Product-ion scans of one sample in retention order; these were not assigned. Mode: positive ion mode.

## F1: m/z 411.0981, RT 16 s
143.0190, 15 | 147.0140, 5 | 155.0190, 10 | 161.0296, 8 | 167.0189, 6
173.0296, 9 | 185.0296, 19 | 189.0245, 5 | 197.0294, 7 | 203.0539, 17
215.0401, 5 | 227.0403, 10 | 231.0329, 5 | 231.0839, 13 | 245.0506, 100
246.0525, 21 | 249.0453, 8 | 257.0506, 5 | 263.0612, 9 | 275.0609, 10
305.0711, 6 | 365.0933, 4

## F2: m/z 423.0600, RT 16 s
80.9480, 22 | 143.0191, 4 | 145.0162, 4 | 165.0011, 9 | 173.0296, 4
177.0010, 6 | 185.0423, 18 | 203.0534, 32 | 204.0408, 6 | 205.0376, 6
244.0798, 6 | 264.0627, 6 | 265.0577, 8 | 365.1058, 100 | 366.1092, 15

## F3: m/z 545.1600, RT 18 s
143.0191, 11 | 155.0191, 6 | 161.0296, 5 | 173.0294, 8 | 181.0178, 5
185.0295, 12 | 202.0243, 5 | 203.0561, 4 | 211.0288, 5 | 227.0399, 9
232.0342, 9 | 245.0507, 100 | 246.0522, 20 | 257.0501, 5 | 263.0627, 10
275.0610, 12 | 305.0711, 28 | 306.0733, 6 | 335.0820, 5 | 365.1013, 65
366.1004, 11 | 425.1139, 8

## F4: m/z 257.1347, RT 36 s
70.0655, 10 | 86.0602, 11 | 87.0442, 12 | 95.0490, 15 | 97.0647, 10
99.0440, 18 | 109.0648, 13 | 111.0444, 11 | 111.0804, 20 | 123.0442, 8
125.0595, 8 | 137.0597, 8 | 140.0684, 10 | 151.0754, 8 | 153.0912, 8
193.0859, 9 | 197.0808, 8 | 199.0965, 17 | 215.0591, 12 | 238.1073, 10
239.0890, 11 | 257.1359, 100

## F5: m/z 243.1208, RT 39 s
70.0654, 22 | 81.0702, 21 | 84.0444, 18 | 87.0441, 36 | 95.0492, 36
95.0857, 18 | 97.0649, 20 | 99.0441, 39 | 107.0855, 19 | 109.0648, 28
116.0706, 22 | 123.0804, 25 | 125.0963, 19 | 149.0962, 18 | 151.0753, 19
155.0931, 20 | 161.0594, 21 | 165.0915, 20 | 179.0705, 20 | 207.0656, 40
207.1010, 20 | 243.1209, 100

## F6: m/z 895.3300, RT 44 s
303.1818, 4 | 413.1413, 100 | 414.1443, 16 | 505.1655, 28 | 506.1695, 6

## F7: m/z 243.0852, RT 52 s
95.0492, 37 | 99.0440, 20 | 109.0648, 32 | 123.0803, 24 | 125.0598, 22
137.0600, 30 | 140.0468, 53 | 153.0913, 46 | 155.0704, 83 | 165.0552, 21
165.0910, 21 | 167.0704, 26 | 179.0706, 28 | 179.1066, 20 | 181.0498, 55
183.1020, 19 | 185.0813, 21 | 193.0494, 21 | 207.0660, 26 | 207.1022, 18
225.0762, 19 | 243.0842, 100

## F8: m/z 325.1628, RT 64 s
59.0496, 1 | 70.0655, 1 | 71.0495, 1 | 81.0703, 1 | 85.0286, 2
85.0648, 2 | 95.0491, 2 | 95.0854, 1 | 97.0647, 1 | 99.0442, 1
99.0804, 1 | 109.0646, 2 | 111.0801, 2 | 114.0915, 2 | 123.0806, 1
139.0390, 1 | 167.0699, 1 | 181.0509, 1 | 221.0776, 1 | 265.1074, 1
307.1517, 1 | 325.1624, 100

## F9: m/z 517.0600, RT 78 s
67.9358, 4 | 97.0648, 4 | 131.0483, 5 | 139.0383, 7 | 140.0673, 7
164.0773, 4 | 205.2583, 5 | 210.9690, 8 | 223.9769, 6 | 252.9797, 17
257.1353, 6 | 264.9788, 20 | 265.9874, 9 | 266.9950, 6 | 283.1511, 8
314.9937, 8 | 316.0013, 6 | 324.9996, 22 | 343.9978, 100 | 345.0037, 31
362.0062, 10 | 363.0163, 5

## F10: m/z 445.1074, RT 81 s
69.0029, 2 | 123.0439, 12 | 139.0389, 21 | 140.0677, 4 | 153.8431, 3
161.0209, 3 | 163.0771, 2 | 165.0550, 4 | 173.0210, 26 | 174.0240, 15
219.0173, 5 | 237.0282, 9 | 259.0490, 4 | 291.0838, 3 | 384.9056, 3
439.6699, 3 | 445.1090, 100

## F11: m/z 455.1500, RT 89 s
85.0285, 1 | 101.0596, 2 | 123.0441, 11 | 127.0384, 1 | 137.0593, 1
139.0391, 12 | 140.0680, 2 | 149.0590, 1 | 155.0340, 18 | 156.0370, 1
163.0391, 3 | 181.0497, 1 | 223.0947, 3 | 225.0736, 9 | 241.0375, 1
253.1042, 4 | 255.1203, 4 | 259.0483, 3 | 305.0644, 1 | 323.1108, 6
447.3474, 1 | 455.1519, 100

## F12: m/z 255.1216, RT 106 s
95.0491, 34 | 99.0440, 76 | 99.0804, 28 | 109.0648, 72 | 111.0804, 36
125.0597, 30 | 127.0754, 35 | 135.0440, 40 | 137.0961, 35 | 149.0961, 35
153.0910, 27 | 159.0804, 29 | 167.0701, 31 | 177.0910, 69 | 181.0859, 37
191.1066, 57 | 195.1014, 31 | 219.1018, 97 | 237.1120, 100 | 237.1486, 38
239.0913, 27 | 255.1205, 85

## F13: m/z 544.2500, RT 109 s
85.0284, 9 | 123.0440, 11 | 131.0491, 76 | 137.0598, 61 | 147.0439, 33
149.0598, 24 | 151.0390, 40 | 151.0754, 28 | 161.0598, 9 | 162.0677, 22
163.0754, 100 | 164.0788, 10 | 165.0547, 9 | 175.0754, 35 | 179.0701, 14
193.0859, 48 | 197.0804, 9 | 205.0857, 12 | 283.1512, 43 | 284.1543, 9
299.1266, 11 | 317.1381, 19

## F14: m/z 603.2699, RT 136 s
95.0490, 6 | 123.0440, 8 | 131.0491, 9 | 137.0597, 10 | 151.0386, 6
153.0544, 5 | 155.0705, 10 | 167.0703, 5 | 181.0494, 22 | 183.0654, 13
197.0445, 16 | 227.0587, 16 | 245.0694, 93 | 246.0735, 9 | 263.0799, 46
264.0834, 5 | 291.1211, 5 | 307.1512, 10 | 335.1464, 5 | 375.1078, 6
415.1640, 100 | 416.1677, 20

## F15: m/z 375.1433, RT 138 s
59.0495, 41 | 71.0494, 50 | 81.0699, 37 | 93.0698, 35 | 95.0491, 51
95.0855, 37 | 97.0647, 35 | 99.0440, 100 | 107.0855, 53 | 109.0648, 59
123.0804, 47 | 125.0597, 36 | 125.0960, 69 | 127.0753, 57 | 135.0804, 34
137.0597, 58 | 139.0753, 35 | 143.1067, 36 | 151.0753, 41 | 153.0910, 67
165.0910, 37 | 209.1172, 46

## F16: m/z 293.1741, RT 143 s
71.0494, 45 | 81.0699, 53 | 93.0698, 46 | 95.0855, 45 | 99.0440, 74
107.0854, 51 | 109.0647, 44 | 109.1011, 40 | 119.0855, 45 | 121.1011, 57
123.0804, 52 | 125.0960, 44 | 127.1116, 66 | 133.1010, 40 | 139.1116, 52
147.1168, 46 | 149.0960, 45 | 155.1065, 38 | 203.1274, 54 | 241.1432, 68
259.1536, 63 | 293.1721, 100

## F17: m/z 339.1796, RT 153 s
71.0494, 35 | 81.0700, 43 | 93.0699, 45 | 95.0491, 42 | 95.0855, 55
99.0440, 75 | 107.0855, 53 | 109.0648, 67 | 111.0804, 54 | 123.0805, 66
125.0961, 56 | 135.0804, 50 | 141.0909, 47 | 149.0962, 41 | 151.0754, 35
153.0910, 61 | 163.0755, 38 | 165.0909, 44 | 181.0858, 40 | 303.1573, 44
321.1682, 37 | 339.1770, 100

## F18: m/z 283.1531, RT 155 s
71.0494, 40 | 81.0700, 38 | 85.0648, 28 | 93.0699, 48 | 95.0491, 32
95.0855, 53 | 97.0648, 42 | 99.0440, 100 | 107.0855, 40 | 109.0648, 45
109.1012, 29 | 119.0856, 29 | 121.1012, 28 | 123.0804, 48 | 127.1117, 29
137.0960, 36 | 141.0910, 32 | 163.1118, 30 | 205.1224, 43 | 247.1328, 71
265.1431, 86 | 283.1513, 58

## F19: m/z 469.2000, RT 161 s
83.0856, 5 | 93.0699, 4 | 95.0490, 5 | 95.0855, 4 | 97.0647, 4
97.1012, 3 | 99.0440, 8 | 107.0855, 5 | 109.0648, 5 | 111.0805, 4
123.0804, 6 | 125.0960, 8 | 127.0753, 5 | 133.1010, 3 | 135.0805, 5
140.0682, 4 | 149.0962, 4 | 153.0911, 4 | 165.0910, 3 | 183.1015, 4
225.0735, 9 | 469.2022, 100

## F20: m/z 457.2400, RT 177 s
83.0856, 92 | 93.0699, 52 | 95.0491, 39 | 95.0855, 54 | 99.0440, 71
107.0855, 69 | 109.0648, 42 | 109.1012, 49 | 111.0440, 48 | 111.0804, 70
121.1012, 47 | 123.0804, 40 | 125.0961, 89 | 149.0961, 47 | 153.0910, 41
163.1119, 70 | 167.1067, 100 | 181.1223, 66 | 191.1066, 58 | 213.1121, 96
227.1277, 89 | 457.2426, 54

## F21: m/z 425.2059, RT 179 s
71.0494, 52 | 81.0700, 68 | 83.0856, 51 | 93.0699, 70 | 95.0855, 71
97.0648, 58 | 99.0441, 91 | 107.0856, 80 | 109.0648, 63 | 109.1011, 57
111.0805, 66 | 121.1012, 56 | 123.0805, 62 | 125.0961, 100 | 135.0804, 70
137.0962, 50 | 149.0962, 78 | 153.0910, 57 | 163.1117, 56 | 199.0963, 52
213.1117, 60 | 227.1277, 52

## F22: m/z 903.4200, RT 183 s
125.0967, 4 | 189.1118, 5 | 227.1268, 5 | 245.0691, 22 | 263.0800, 13
301.0951, 23 | 471.1901, 100 | 471.2540, 5 | 472.1924, 14 | 727.8781, 4

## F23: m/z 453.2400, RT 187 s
81.0700, 49 | 93.0699, 50 | 95.0855, 63 | 97.0648, 40 | 99.0440, 100
107.0856, 73 | 109.0648, 45 | 109.1012, 46 | 123.0804, 66 | 125.0597, 47
125.0961, 87 | 135.0804, 41 | 149.0963, 44 | 153.0911, 83 | 163.1119, 42
165.0910, 59 | 167.1069, 44 | 183.1018, 64 | 209.1172, 76 | 227.1276, 75
297.1695, 52 | 453.2354, 58

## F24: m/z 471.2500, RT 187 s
81.0701, 50 | 93.0699, 58 | 95.0855, 61 | 97.1013, 44 | 99.0441, 88
107.0855, 72 | 109.0649, 48 | 109.1012, 64 | 111.0804, 48 | 119.0855, 43
121.1011, 44 | 123.0805, 58 | 125.0961, 100 | 127.0753, 42 | 127.1118, 44
133.1012, 52 | 135.0805, 41 | 151.1117, 41 | 153.0913, 59 | 163.1117, 43
165.0911, 61 | 183.1018, 72

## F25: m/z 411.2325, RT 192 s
71.0494, 60 | 81.0700, 59 | 83.0493, 51 | 85.0649, 75 | 93.0699, 65
95.0855, 69 | 99.0441, 100 | 107.0856, 77 | 109.0648, 62 | 109.1012, 49
111.0805, 49 | 121.1012, 68 | 123.0805, 82 | 125.0598, 48 | 125.0961, 79
127.0754, 46 | 127.1117, 63 | 149.0962, 52 | 155.1067, 53 | 167.1067, 74
183.1019, 57 | 411.2346, 77

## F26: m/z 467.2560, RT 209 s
81.0700, 10 | 93.0699, 9 | 95.0492, 9 | 95.0855, 11 | 99.0440, 17
107.0855, 12 | 109.0648, 10 | 109.1012, 11 | 111.0805, 8 | 119.0854, 7
121.1013, 9 | 123.0804, 10 | 125.0962, 15 | 127.1119, 7 | 133.1012, 10
135.0804, 8 | 149.0962, 10 | 165.0912, 8 | 183.1020, 10 | 205.1230, 7
223.1320, 14 | 467.2599, 100

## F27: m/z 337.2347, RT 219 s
67.0546, 4 | 69.0702, 4 | 71.0858, 7 | 81.0701, 9 | 93.0699, 9
95.0856, 8 | 99.0805, 6 | 105.0699, 4 | 107.0856, 7 | 109.1011, 6
119.0856, 5 | 121.1012, 5 | 123.0804, 4 | 125.0961, 5 | 133.1012, 5
135.1168, 4 | 151.1119, 4 | 163.1120, 4 | 207.1018, 7 | 294.2421, 6
319.2256, 6 | 337.2344, 100

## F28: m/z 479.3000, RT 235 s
71.0495, 20 | 81.0701, 27 | 85.0648, 20 | 93.0700, 30 | 95.0856, 42
99.0441, 44 | 99.0805, 24 | 107.0856, 39 | 109.0649, 22 | 109.1012, 27
111.0806, 22 | 119.0855, 20 | 121.1012, 28 | 123.0803, 21 | 125.0960, 40
127.1117, 26 | 133.1011, 22 | 155.1067, 22 | 163.1117, 21 | 165.0914, 20
183.1022, 20 | 479.3013, 100

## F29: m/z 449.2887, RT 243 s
59.0496, 25 | 69.0702, 21 | 71.0858, 23 | 81.0700, 33 | 83.0856, 19
93.0699, 27 | 95.0855, 39 | 99.0441, 18 | 99.0804, 27 | 101.0598, 24
107.0854, 27 | 109.1013, 27 | 111.0805, 19 | 119.0855, 17 | 121.1012, 21
123.0805, 22 | 125.0960, 27 | 149.0599, 19 | 235.0936, 18 | 333.2024, 33
431.2502, 24 | 449.2953, 100

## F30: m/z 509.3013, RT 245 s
81.0700, 9 | 93.0699, 10 | 95.0855, 11 | 99.0440, 7 | 99.0804, 6
105.0698, 6 | 107.0855, 12 | 109.0648, 7 | 109.1011, 10 | 111.0804, 6
119.0855, 6 | 121.1011, 8 | 123.0803, 6 | 125.0962, 12 | 127.1117, 10
133.1012, 9 | 143.1067, 6 | 147.1170, 6 | 149.0962, 6 | 163.1117, 7
165.1275, 6 | 509.3049, 100

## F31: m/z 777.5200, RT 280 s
59.0496, 4 | 89.0596, 11 | 133.0860, 4 | 315.0952, 5 | 355.2819, 100
356.2858, 16 | 445.2325, 44 | 446.2359, 10

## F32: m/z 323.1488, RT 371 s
59.9337, 4 | 87.0442, 21 | 113.0599, 6 | 150.8519, 4 | 172.0970, 21
251.1258, 7 | 255.0565, 6 | 323.1468, 100

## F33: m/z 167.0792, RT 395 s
87.0442, 48 | 124.0870, 100 | 125.0710, 9 | 125.0821, 13 | 125.0905, 9
167.0795, 25

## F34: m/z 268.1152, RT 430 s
73.0286, 4 | 87.0441, 49 | 90.9766, 64 | 98.9842, 6 | 101.0597, 60
132.9872, 5 | 158.9639, 17 | 172.0968, 69 | 173.0997, 5 | 186.1125, 100
187.1159, 10 | 194.0785, 4 | 268.1154, 21

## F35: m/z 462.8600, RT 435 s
90.9766, 100 | 158.9641, 56 | 226.9515, 26

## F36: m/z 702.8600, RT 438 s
59.0497, 13 | 90.9766, 51 | 158.9643, 51 | 226.9515, 100 | 362.9275, 13

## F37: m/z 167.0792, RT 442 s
84.0444, 4 | 87.0441, 66 | 109.0761, 5 | 124.0869, 100 | 125.0712, 9
125.0822, 19 | 125.0906, 8 | 149.0826, 5 | 167.0794, 44

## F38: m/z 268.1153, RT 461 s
87.0441, 22 | 90.9766, 100 | 101.0597, 22 | 158.9641, 26 | 172.0968, 24
186.1125, 34 | 268.1125, 5

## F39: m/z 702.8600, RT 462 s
90.9766, 55 | 158.9641, 59 | 226.9515, 100 | 362.9263, 13

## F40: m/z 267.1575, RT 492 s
59.0496, 5 | 81.0700, 5 | 95.0856, 5 | 99.0440, 21 | 107.0854, 10
109.1012, 5 | 121.1012, 12 | 123.0803, 4 | 125.0600, 6 | 131.0858, 6
145.1014, 5 | 149.0963, 10 | 161.0956, 5 | 167.1069, 11 | 189.1271, 6
191.1069, 13 | 207.1383, 6 | 209.1173, 29 | 231.1375, 9 | 244.8859, 14
249.1485, 25 | 267.1567, 100

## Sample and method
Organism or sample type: Homo sapiens
MS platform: Q Exactive
Study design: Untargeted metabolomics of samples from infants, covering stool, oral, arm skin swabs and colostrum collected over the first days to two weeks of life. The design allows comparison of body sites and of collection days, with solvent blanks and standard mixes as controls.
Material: oral cavity swab
Time: day 5
Extract: ethanol-water (9:1)
Method: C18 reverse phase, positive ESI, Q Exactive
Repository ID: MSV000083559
